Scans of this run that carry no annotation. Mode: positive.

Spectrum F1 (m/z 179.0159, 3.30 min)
strong (>30%): 101.0023
medium (5-30%): 67.9931 72.9897 107.0738 77.0355 124.9665 140.9938 132.0794
weak (<5%): 119.0823

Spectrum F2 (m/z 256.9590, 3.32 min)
strong (>30%): 181.0755 237.0645 134.9560 209.0709
medium (5-30%): 180.0681 154.0636 191.0580 104.0455 159.0672 194.0795 255.0911 193.0755 79.0223
weak (<5%): 219.0812 98.9855 146.9567 163.8813 87.9071 165.9004 150.9954

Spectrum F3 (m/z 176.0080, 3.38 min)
strong (>30%): 101.0022
medium (5-30%): 97.9946 106.9996 102.0014 146.0053 134.9165
weak (<5%): 137.0020 121.9665

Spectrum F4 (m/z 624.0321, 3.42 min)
strong (>30%): 622.0292
medium (5-30%): 540.0056 477.9886
weak (<5%): 558.0146 393.9698

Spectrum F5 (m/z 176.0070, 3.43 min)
strong (>30%): 101.0020 97.9929
medium (5-30%): 106.9996 136.9998 58.9868 67.9918 116.0050
weak (<5%): 110.0068 138.9968 149.9419

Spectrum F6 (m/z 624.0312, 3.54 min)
strong (>30%): 622.0293
medium (5-30%): 540.0057
weak (<5%): 477.9897

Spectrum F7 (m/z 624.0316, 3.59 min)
strong (>30%): 622.0292
medium (5-30%): 540.0059
weak (<5%): 558.0149 477.9889

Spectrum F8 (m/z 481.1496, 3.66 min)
strong (>30%): 279.0768 481.1483 203.0812
medium (5-30%): 209.0685 361.1061 421.1274 449.1211 406.1054 221.0741 145.0765 293.0216 328.9944 389.0992 393.0961 403.2256 271.9861
weak (<5%): 123.0797 323.2212 269.9881 233.0701 319.0487 327.0485 249.0218 253.0484 172.8516 300.1031 225.1078 251.1212 193.0154 285.0975 234.0742 372.0968 377.1085 385.2502 332.0769 340.2244

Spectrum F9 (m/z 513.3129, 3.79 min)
strong (>30%): 268.1514
medium (5-30%): 295.1926 225.0613 299.0035 298.0045 246.0611 376.0153 206.0644 136.9765 252.0919 316.0156 282.0347 185.9344 357.9646 236.1203 300.0762 280.0414 320.0876 178.9479 286.1435 437.9351 433.2563 303.0774 228.1173 359.1422 380.0094 267.0730 403.7589 356.2364 378.0146 310.0840 460.2242 477.1816

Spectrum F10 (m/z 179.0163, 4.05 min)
strong (>30%): 101.0021
medium (5-30%): 97.9951 137.0015 102.9974 107.9983
weak (<5%): 162.1222

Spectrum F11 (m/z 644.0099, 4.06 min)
strong (>30%): 644.0073
medium (5-30%): 136.9738 167.1048 500.1647 305.8435 428.9903 447.0488 460.0818 375.7681 384.8547 391.2609 461.9748 512.9797 597.3833 342.8664 623.0239 583.1111 472.1026 485.0470 429.3690

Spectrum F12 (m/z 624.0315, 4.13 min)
strong (>30%): 622.0291
medium (5-30%): 540.0050
weak (<5%): 477.9889

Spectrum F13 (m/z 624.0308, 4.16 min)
strong (>30%): 622.0289
medium (5-30%): 540.0048
weak (<5%): 558.0168 477.9893

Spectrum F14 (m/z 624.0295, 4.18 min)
strong (>30%): 622.0298
medium (5-30%): 540.0058
weak (<5%): 477.9898 558.0162 393.9702

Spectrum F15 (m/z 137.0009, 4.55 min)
strong (>30%): 79.0204
medium (5-30%): 61.0099 121.0866 60.0423

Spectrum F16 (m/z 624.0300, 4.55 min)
strong (>30%): 622.0290
medium (5-30%): 540.0045
weak (<5%): 558.0152 477.9890

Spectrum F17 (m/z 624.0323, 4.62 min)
strong (>30%): 622.0287
medium (5-30%): 540.0050
weak (<5%): 477.9875 558.0141

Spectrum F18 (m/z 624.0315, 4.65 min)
strong (>30%): 622.0280
medium (5-30%): 540.0044
weak (<5%): 558.0150 477.9878

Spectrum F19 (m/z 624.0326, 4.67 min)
strong (>30%): 622.0291
medium (5-30%): 540.0052
weak (<5%): 477.9884 558.0155

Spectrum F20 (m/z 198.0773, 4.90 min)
strong (>30%): 179.0593 169.0753
medium (5-30%): 152.0479 130.0357 181.0772
weak (<5%): 77.0380 67.0403 126.0455

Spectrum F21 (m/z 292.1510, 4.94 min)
strong (>30%): 152.9451
medium (5-30%): 154.9436 97.9887 107.0830 76.9268 136.9651 292.1512 124.0879 116.9678 148.9714 198.9499 289.1551 240.1384 171.9171 176.0033

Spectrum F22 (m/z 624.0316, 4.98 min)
strong (>30%): 622.0294
medium (5-30%): 540.0050
weak (<5%): 477.9893

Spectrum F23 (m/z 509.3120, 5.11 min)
strong (>30%): 266.1508 251.0799
medium (5-30%): 267.1523 352.1268
weak (<5%): 353.1341 295.1986 225.0951

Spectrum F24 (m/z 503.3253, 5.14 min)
strong (>30%): 244.1685 251.0805 260.1637
medium (5-30%): 245.1716 352.1274
weak (<5%): 379.2381 405.2191

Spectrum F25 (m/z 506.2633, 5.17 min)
strong (>30%): 251.0804
medium (5-30%): 352.1275 244.1687 260.1637 252.0843 379.2368 245.1733 380.2437 225.1008
weak (<5%): 506.2628 405.2149

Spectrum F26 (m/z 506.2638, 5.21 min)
strong (>30%): 251.0809
medium (5-30%): 352.1278 252.0844 379.2371 380.2421 225.1006
weak (<5%): 506.2629 405.2163

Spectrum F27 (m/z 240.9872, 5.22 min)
strong (>30%): 159.0675
medium (5-30%): 172.0752 160.0717 130.0643

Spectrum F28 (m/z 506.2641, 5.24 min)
strong (>30%): 251.0812
medium (5-30%): 352.1281 252.0850 379.2365 225.1009 380.2434
weak (<5%): 353.1326 405.2150 506.2632

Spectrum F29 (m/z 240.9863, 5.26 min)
strong (>30%): 159.0676
medium (5-30%): 172.0753 130.0641
weak (<5%): 145.0506

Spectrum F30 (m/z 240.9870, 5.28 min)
strong (>30%): 159.0672 172.0750
medium (5-30%): 160.0723 173.0821 130.0651
weak (<5%): 158.0594

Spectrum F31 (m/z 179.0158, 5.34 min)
strong (>30%): 101.0022
medium (5-30%): 97.9930 106.9989 137.0008 102.9972 116.0035
weak (<5%): 151.0759 162.1268

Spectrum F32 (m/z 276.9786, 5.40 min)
strong (>30%): 168.0673 274.9800 276.9789
medium (5-30%): 196.0624 246.9837 197.0701 248.9840 140.0474 256.9727 178.0510
weak (<5%): 258.9674

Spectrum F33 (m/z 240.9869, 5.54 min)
strong (>30%): 159.0670 172.0759
medium (5-30%): 84.9579 173.0792 141.0071
weak (<5%): 149.9682

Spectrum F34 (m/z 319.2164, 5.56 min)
strong (>30%): 319.2160
medium (5-30%): 234.1141 162.9726 247.1226 84.9593
weak (<5%): 233.1051 260.1621 179.9612 166.9674 240.9805 118.9824 261.1623 220.1011 130.9615 142.0707 242.0816 202.0886

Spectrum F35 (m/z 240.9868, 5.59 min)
strong (>30%): 159.0675 172.0751
medium (5-30%): 84.9576 145.0527 162.9749 184.1118 212.1064 116.9654
weak (<5%): 122.9492 139.0733 192.0458 135.9242 152.0573 126.9630

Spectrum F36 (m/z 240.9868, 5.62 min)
strong (>30%): 159.0669
medium (5-30%): 172.0760 130.0638 84.9597 184.1119 146.0591 212.1000
weak (<5%): 93.0715 117.0705 118.9965 142.1179

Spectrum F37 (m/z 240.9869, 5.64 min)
strong (>30%): 159.0680 172.0744
medium (5-30%): 84.9583 212.1042 157.0790 110.9728
weak (<5%): 135.0099 99.0417

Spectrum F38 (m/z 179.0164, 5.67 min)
strong (>30%): 105.0332 77.0370 101.0024
medium (5-30%): 67.9907 152.0611 132.0158

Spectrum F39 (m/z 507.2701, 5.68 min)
strong (>30%): 251.0802 405.2163
medium (5-30%): 352.1295 380.2437 225.1023 507.2721 353.1396 373.2092 212.0949 295.1989
weak (<5%): 198.0101

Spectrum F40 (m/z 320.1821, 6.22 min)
strong (>30%): 162.9727 84.9580
medium (5-30%): 320.1843 125.0959 180.9854 260.1640 168.9149 113.0578 134.9824 173.0849
weak (<5%): 105.0685 225.0133 152.9439 228.0416 63.9967 198.9743 231.1398 197.0892

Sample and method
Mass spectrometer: impact
This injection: material: Pseudomonas aeruginosa secondary metabolite standards (PA mix); run type: standard
Title: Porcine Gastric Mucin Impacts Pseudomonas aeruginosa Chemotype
